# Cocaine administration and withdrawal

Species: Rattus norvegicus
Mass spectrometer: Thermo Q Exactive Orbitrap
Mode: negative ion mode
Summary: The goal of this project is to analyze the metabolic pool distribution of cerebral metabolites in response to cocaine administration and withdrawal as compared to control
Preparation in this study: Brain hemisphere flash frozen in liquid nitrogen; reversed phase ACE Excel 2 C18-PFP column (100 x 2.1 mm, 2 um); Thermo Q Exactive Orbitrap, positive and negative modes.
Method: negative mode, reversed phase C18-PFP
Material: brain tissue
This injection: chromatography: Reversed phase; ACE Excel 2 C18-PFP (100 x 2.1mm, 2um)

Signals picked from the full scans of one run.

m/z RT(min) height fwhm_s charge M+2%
125.1 1.70 5.6e3 2 - -
257.1 1.71 1.4e4 2 - -
274.1 1.71 9.9e3 2 - -
336.1 1.71 8.4e3 2 - -
496.9 1.71 8.3e3 3 1 -
545.2 1.71 6.0e3 2 - -
258.2 1.71 2.5e4 2 - -
854.2 1.71 1.8e4 2 1 27
453.3 1.71 7.6e3 3 - -
447.3 1.71 7.1e3 2 - -
221.1 1.71 6.9e3 3 - -
288.1 1.72 2.8e4 2 - -
251.2 1.72 8.0e3 2 - -
384.2 1.73 1.4e4 2 1 -
469.2 1.73 8.6e3 2 - -
725.0 1.73 5.9e3 3 1 -
383.2 1.74 2.4e4 2 - -
256.2 1.74 1.2e4 4 - -
629.9 1.74 1.1e4 3 - -
651.0 1.74 6.2e3 2 - -
778.9 1.74 5.9e3 2 1 27
535.0 1.75 2.4e4 2 1 14
557.1 1.75 1.3e4 1 1 -
547.0 1.75 1.2e4 2 1 -
692.2 1.75 9.7e3 3 1 -
559.0 1.75 7.2e3 3 - -
696.1 1.75 6.4e3 4 1 29
366.2 1.75 5.7e3 3 - -
258.1 1.75 1.4e4 4 - -
365.1 1.75 1.1e4 2 - -
499.2 1.76 3.0e4 2 1 -
560.1 1.76 1.4e4 2 1 -
220.1 1.76 9.2e3 3 - -
257.1 1.76 8.4e3 2 - -
206.1 1.77 1.8e4 3 - -
458.2 1.77 1.6e4 3 - -
782.4 1.77 7.4e3 5 1 -
605.2 1.77 6.3e3 5 - -
738.9 1.78 1.9e4 2 1 21
442.2 1.78 1.5e4 2 - -
